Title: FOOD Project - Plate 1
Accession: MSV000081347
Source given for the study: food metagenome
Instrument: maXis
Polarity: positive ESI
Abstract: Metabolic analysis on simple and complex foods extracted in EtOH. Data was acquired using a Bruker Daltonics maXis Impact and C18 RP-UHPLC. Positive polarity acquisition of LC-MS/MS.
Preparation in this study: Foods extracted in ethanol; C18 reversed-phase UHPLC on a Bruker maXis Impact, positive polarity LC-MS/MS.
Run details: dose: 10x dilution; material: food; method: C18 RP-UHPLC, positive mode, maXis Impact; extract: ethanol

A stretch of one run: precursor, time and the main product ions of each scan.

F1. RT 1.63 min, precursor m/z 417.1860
120.0824 (90), 146.0987 (79), 147.1055 (46), 148.1114 (999), 149.1152 (99), 164.0399 (90), 175.1220 (152), 176.1064 (235), 177.1101 (65), 191.1243 (51), 192.1016 (49), 253.1349 (57), 299.1408 (130), 315.1356 (79), 319.1632 (49), 345.1436 (98), 363.1591 (149), 381.1666 (109)

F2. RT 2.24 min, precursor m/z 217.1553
84.0435 (64), 130.0538 (40), 143.0723 (108), 144.0808 (999), 145.0833 (109), 146.0608 (43)

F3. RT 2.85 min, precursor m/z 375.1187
203.0542 (63), 269.0857 (48), 285.0843 (104), 373.1837 (54), 375.1197 (999)

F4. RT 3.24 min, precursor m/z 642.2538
119.0509 (80), 138.0551 (793), 139.0574 (69), 177.0545 (91), 248.0604 (55), 282.1008 (66), 304.1216 (54), 311.1325 (144), 329.1326 (59), 341.1393 (116), 642.2547 (999)

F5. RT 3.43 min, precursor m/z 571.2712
325.1362 (54), 391.2072 (414), 392.2107 (64), 393.2268 (154), 457.2440 (62), 569.1929 (80), 569.2951 (54), 571.2716 (999)

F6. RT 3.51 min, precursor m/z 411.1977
87.0451 (14), 127.0413 (13), 135.0811 (13), 147.0433 (19), 177.0594 (14), 182.0832 (13), 411.1996 (999)

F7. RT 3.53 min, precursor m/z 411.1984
73.0306 (70), 85.0287 (85), 97.0282 (193), 109.0260 (49), 115.0383 (50), 127.0398 (113), 133.0504 (90), 135.0810 (56), 145.0516 (151), 177.0562 (73), 287.0549 (77), 411.1981 (999)

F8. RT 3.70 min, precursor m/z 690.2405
84.0804 (367), 144.1006 (223), 177.0542 (61), 191.0863 (76), 207.0671 (59), 268.0789 (51), 270.1359 (54), 271.0598 (615), 272.0596 (154), 288.1445 (130), 307.1286 (57), 325.1416 (192), 420.1909 (390), 421.1907 (74), 690.2430 (999)

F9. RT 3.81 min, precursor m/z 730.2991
127.0388 (233), 145.0488 (356), 263.0607 (317), 271.2053 (197), 276.9978 (149), 289.2162 (170), 344.0869 (999), 379.0316 (245), 381.0694 (310), 451.2683 (385), 525.1131 (354), 569.2561 (275), 569.7551 (164), 595.3838 (171), 641.2772 (172), 687.1649 (636), 688.1678 (204), 730.3023 (339)

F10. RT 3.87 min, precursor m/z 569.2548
85.0294 (61), 127.0398 (52), 145.0486 (42), 158.9971 (37), 247.1344 (30), 263.0622 (44), 271.0581 (107), 271.2063 (52), 272.0620 (131), 279.0362 (44), 289.2149 (40), 407.2057 (31), 423.0767 (29), 441.0917 (60), 488.2298 (102), 488.7320 (44), 497.2312 (40), 569.2549 (999)

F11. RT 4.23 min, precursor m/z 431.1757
81.0709 (57), 93.0696 (70), 119.0848 (48), 121.1022 (112), 158.9945 (110), 177.0052 (55), 189.1605 (61), 200.0441 (68), 201.0081 (83), 219.0166 (250), 237.0274 (437), 255.0392 (95), 261.0281 (210), 271.0579 (75), 279.0384 (999), 280.0426 (81), 321.0485 (101), 357.1731 (59)

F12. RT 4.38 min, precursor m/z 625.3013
477.9895 (46), 540.0061 (118), 558.0163 (49), 622.0298 (999), 623.0331 (276)

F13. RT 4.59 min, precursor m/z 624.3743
306.1541 (64), 540.0063 (106), 622.0293 (999), 624.3757 (54)

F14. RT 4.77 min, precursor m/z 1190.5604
124.0402 (47), 250.0711 (167), 252.0865 (134), 268.0816 (322), 271.2418 (43), 414.1409 (85), 430.1344 (999), 431.1370 (173), 432.1420 (42), 448.1458 (430), 449.1487 (99), 1190.5597 (62)

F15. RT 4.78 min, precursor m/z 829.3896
137.0705 (91), 146.0585 (114), 177.0537 (134), 250.1550 (999), 251.1572 (86), 265.1332 (53), 293.1270 (99), 312.2097 (98), 338.1853 (176), 356.1991 (184), 363.0875 (127), 474.1986 (44), 723.3441 (109), 811.3849 (51), 827.3632 (131), 829.3896 (745)

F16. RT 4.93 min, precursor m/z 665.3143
137.0602 (44), 145.0491 (70), 163.0627 (50), 279.0421 (40), 323.2007 (48), 363.0900 (999), 364.0872 (81), 365.1052 (437), 366.1088 (80), 622.0308 (109), 665.3135 (736)

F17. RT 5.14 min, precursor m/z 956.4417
135.1158 (110), 145.0501 (113), 489.2503 (162), 614.3237 (778), 614.8235 (657), 615.3281 (494), 615.8360 (225), 631.2793 (147), 635.3143 (115), 712.3519 (101), 751.3491 (131), 751.8507 (109), 785.3848 (999), 785.8818 (918), 786.3866 (382), 786.8929 (252), 787.3915 (142), 956.4422 (610)

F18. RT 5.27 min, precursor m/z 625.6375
475.9912 (43), 477.9866 (68), 540.0065 (140), 541.0089 (41), 558.0151 (57), 622.0292 (999), 623.0328 (507), 624.0333 (93)

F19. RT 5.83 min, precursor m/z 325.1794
122.0384 (51), 137.0594 (999), 138.0632 (98), 177.0554 (73), 198.0178 (49), 208.1010 (56), 226.1122 (381), 244.1224 (706), 245.1266 (97)

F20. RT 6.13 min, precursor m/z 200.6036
94.0435 (151), 96.9847 (86), 114.9945 (81), 122.0361 (182), 133.0056 (45), 137.0592 (999), 138.0625 (70)

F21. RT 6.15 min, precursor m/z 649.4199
330.2045 (639), 331.2072 (133), 342.2041 (999), 343.2072 (204)

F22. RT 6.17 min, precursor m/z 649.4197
328.1863 (41), 330.2037 (518), 331.2052 (110), 337.1050 (45), 342.2036 (999), 343.2060 (209)

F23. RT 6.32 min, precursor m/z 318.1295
122.0375 (47), 136.9307 (115), 137.0598 (999), 154.9415 (111), 172.9525 (152), 190.9625 (142), 210.9688 (72), 228.9790 (152), 255.0402 (41)

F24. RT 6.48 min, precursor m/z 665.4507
341.2086 (150), 342.2119 (83), 344.2202 (999), 345.2245 (192)

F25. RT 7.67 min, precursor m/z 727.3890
133.0844 (38), 167.0306 (56), 463.2621 (75), 481.2776 (160), 563.4310 (37), 727.3875 (999)

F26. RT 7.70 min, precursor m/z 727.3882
167.0354 (65), 463.2646 (52), 481.2790 (134), 482.2787 (46), 727.3871 (999)

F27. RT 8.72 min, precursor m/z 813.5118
184.0712 (42), 519.2889 (54), 535.2841 (42), 813.5126 (999)

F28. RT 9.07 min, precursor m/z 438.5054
184.8877 (51), 438.5028 (999)

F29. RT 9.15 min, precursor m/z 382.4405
92.0545 (58), 382.4399 (999)

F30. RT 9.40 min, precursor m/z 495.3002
184.0732 (15), 419.2598 (13), 495.3012 (999)

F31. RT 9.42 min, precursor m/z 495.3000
493.5576 (42), 495.3022 (999)
